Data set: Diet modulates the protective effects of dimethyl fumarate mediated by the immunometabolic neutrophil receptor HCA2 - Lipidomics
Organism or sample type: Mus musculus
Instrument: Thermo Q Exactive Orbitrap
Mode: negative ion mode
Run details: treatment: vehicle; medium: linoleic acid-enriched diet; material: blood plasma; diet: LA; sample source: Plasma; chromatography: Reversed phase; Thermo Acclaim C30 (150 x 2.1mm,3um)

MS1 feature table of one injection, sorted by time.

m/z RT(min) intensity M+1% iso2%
2679.760 13.09 2.4e5 148 -
1746.155 13.09 1.6e5 104 -
1059.625 13.09 1.5e5 46 -
1773.176 13.09 1.5e5 - -
1030.555 13.09 1.5e5 - -
1848.240 13.09 1.4e5 - -
2028.137 13.09 1.2e5 - -
1114.511 13.09 6.9e4 - -
1104.559 13.14 8.6e5 61 23
1172.547 13.14 4.6e5 59 -
1960.149 13.14 2.9e5 86 43
958.556 13.14 2.7e5 44 43
828.579 13.14 2.3e5 - -
1050.588 13.14 2.2e5 52 -
2569.813 13.14 2.2e5 134 96
1614.255 13.14 2.2e5 113 -
870.670 13.14 2.0e5 - -
1683.244 13.14 1.6e5 - -
2637.783 13.14 1.5e5 112 -
2504.828 13.14 1.3e5 - -
1098.542 13.14 1.1e5 - -
2706.779 13.14 1.1e5 117 -
1094.532 13.14 1.1e5 - -
1027.545 13.14 9.7e4 - -
1840.173 13.14 9.0e4 125 -
1012.606 13.14 7.4e4 - -
1864.210 13.14 6.6e4 - -
1714.218 13.20 9.0e5 108 59
1782.205 13.20 6.6e5 98 56
860.585 13.20 4.0e5 63 -
1850.193 13.20 3.9e5 113 58
1211.802 13.20 3.5e5 70 -
718.540 13.20 2.8e5 38 -
512.800 13.20 2.3e5 - -
1165.795 13.20 1.9e5 - -
1670.232 13.20 1.6e5 - -
803.567 13.20 1.1e5 - -
1738.210 13.20 1.1e5 102 -
1669.291 13.20 9.7e4 - -
1548.878 13.20 9.4e4 - -
366.869 13.20 8.6e4 - -
769.624 13.26 7.4e5 45 14
866.629 13.26 6.1e5 54 -
1672.247 13.26 6.1e5 105 49
1740.234 13.26 4.2e5 101 55
872.635 13.26 4.0e5 45 -
950.613 13.26 3.5e5 55 -
1808.220 13.26 2.8e5 121 72
1918.178 13.26 2.7e5 105 58
875.617 13.26 2.2e5 - -
796.549 13.26 2.1e5 - -
940.628 13.26 2.0e5 46 -
1876.211 13.26 1.9e5 109 80
1685.247 13.26 1.8e5 - -
917.586 13.26 1.8e5 77 -
1618.262 13.26 1.7e5 - -
902.651 13.26 1.7e5 53 -
1986.168 13.26 1.6e5 104 77
1944.198 13.26 1.5e5 85 51
2528.833 13.26 1.4e5 - -
1008.618 13.26 1.2e5 - -
1753.234 13.26 1.1e5 - -
405.190 13.26 1.1e5 - -
362.167 13.26 1.0e5 - -
2663.793 13.26 9.6e4 - -
1056.572 13.26 8.7e4 - -
851.603 13.26 8.3e4 - -
1867.179 13.26 7.6e4 94 -
1124.559 13.26 7.6e4 - -
1799.195 13.26 7.6e4 105 -
1807.206 13.26 7.4e4 - -
1080.591 13.26 7.1e4 - -
1737.272 13.26 7.1e4 - -
897.634 13.30 7.9e5 49 13
1063.592 13.30 6.2e5 36 -
843.633 13.30 4.1e5 - -
790.600 13.30 3.4e5 43 34
848.596 13.30 3.3e5 - -
965.622 13.30 3.2e5 52 -
868.614 13.30 2.6e5 - -
771.576 13.30 2.6e5 - -
844.550 13.30 2.6e5 55 -
984.571 13.30 2.0e5 81 50
1033.609 13.30 1.9e5 51 -
916.582 13.30 1.9e5 - -
1018.604 13.30 1.7e5 50 -
1532.165 13.30 1.2e5 100 -
2012.184 13.30 1.0e5 - -
2054.155 13.30 9.0e4 112 -
943.604 13.30 8.8e4 - -
1011.590 13.30 8.3e4 - -
1086.588 13.30 7.6e4 - -
2123.143 13.30 5.7e4 - -
812.546 13.37 1.1e6 48 12
752.562 13.37 8.4e5 44 -
777.473 13.37 5.1e5 - -
891.602 13.37 4.6e5 51 -
498.785 13.37 2.9e5 - -
820.612 13.37 1.4e5 52 -
1053.561 13.37 1.4e5 79 -
1626.167 13.37 1.1e5 - -
352.854 13.37 1.1e5 - -
898.583 13.37 1.1e5 - -
500.785 13.37 1.1e5 - -
1600.151 13.37 1.0e5 - -
1695.155 13.37 8.7e4 - -
782.609 13.37 5.5e4 - -
1187.569 13.37 5.4e4 - -
868.647 13.42 4.5e5 76 -
880.533 13.42 4.4e5 48 -
948.520 13.42 3.6e5 42 -
1240.533 13.42 2.3e5 54 19
1016.508 13.42 2.1e5 44 -
865.584 13.42 1.6e5 62 -
881.679 13.42 1.5e5 50 -
1084.495 13.42 1.4e5 - -
1308.521 13.42 1.4e5 66 -
820.550 13.42 1.3e5 - -
992.585 13.42 1.1e5 - -
714.547 13.42 1.0e5 - -
1403.865 13.42 7.5e4 - -
966.571 13.42 6.3e4 - -
842.631 13.47 7.2e5 - -
1456.893 13.47 5.3e5 77 33
1381.861 13.47 3.1e5 76 33
838.599 13.47 2.2e5 49 -
1536.880 13.47 1.8e5 - -
722.516 13.47 1.7e5 - -
1449.850 13.47 1.1e5 88 42
1254.552 13.47 8.2e4 - -
1524.880 13.47 7.5e4 - -
910.617 13.47 6.8e4 - -
1162.519 13.47 6.5e4 - -
1174.547 13.47 5.7e4 - -
1494.909 13.52 5.7e5 78 34
920.648 13.52 3.4e5 57 17
812.585 13.52 2.5e5 55 -
896.687 13.52 1.6e5 58 -
844.638 13.52 1.3e5 - -
894.664 13.52 1.1e5 50 -
1189.535 13.52 8.8e4 - -
1376.510 13.52 8.7e4 - -
1563.898 13.52 6.8e4 - -
967.636 13.52 6.7e4 - -
1444.498 13.52 6.4e4 - -
936.639 13.52 6.3e4 - -
916.652 13.52 5.9e4 - -
1128.561 13.52 5.2e4 - -
1322.543 13.52 5.2e4 - -
1230.506 13.52 4.7e4 - -
1512.486 13.52 4.4e4 - -
786.569 13.55 6.5e5 43 -
612.560 13.55 2.1e5 39 -
529.464 13.55 1.5e5 - -
566.554 13.55 1.3e5 - -
854.556 13.55 1.2e5 - -
988.636 13.55 8.1e4 - -
748.531 13.55 7.1e4 - -
832.675 13.55 6.8e4 - -
2081.173 13.55 6.1e4 - -
966.699 13.55 6.0e4 - -
1324.505 13.55 5.5e4 - -
1195.602 13.55 5.3e4 - -
1034.559 13.55 4.8e4 - -
1095.531 13.55 4.8e4 - -
1133.588 13.55 4.5e4 - -
525.433 13.55 4.4e4 - -
1539.508 13.55 4.4e4 - -
602.915 13.55 4.3e4 - -
2190.121 13.55 4.3e4 - -
1120.543 13.59 1.2e5 90 66
1256.519 13.59 8.3e4 74 61
1127.615 13.59 8.3e4 55 -
1106.619 13.59 4.8e4 - -
1130.576 13.63 7.9e5 57 18
1198.564 13.63 5.0e5 58 26
1266.550 13.63 3.5e5 56 21
1034.740 13.63 3.4e5 68 25
1402.525 13.63 1.5e5 60 35
1052.557 13.63 1.5e5 - -
988.734 13.63 1.4e5 57 -
1076.604 13.63 1.3e5 45 -
1144.592 13.63 1.1e5 51 -
1188.530 13.63 1.1e5 - -
1212.581 13.63 1.1e5 52 -
1102.726 13.63 9.6e4 - -
764.562 13.63 8.3e4 - -
841.619 13.63 6.6e4 - -
1283.539 13.63 6.2e4 - -
1348.556 13.63 6.2e4 76 -
452.924 13.63 5.3e4 - -
1392.494 13.63 5.2e4 - -
970.641 13.63 4.9e4 - -
1484.535 13.63 4.5e4 - -
1416.546 13.63 4.3e4 - -
1102.544 13.63 4.2e4 - -
609.560 13.68 6.3e5 41 -
862.600 13.68 3.3e5 55 -
563.554 13.68 2.7e5 39 -
1334.538 13.68 2.3e5 65 27
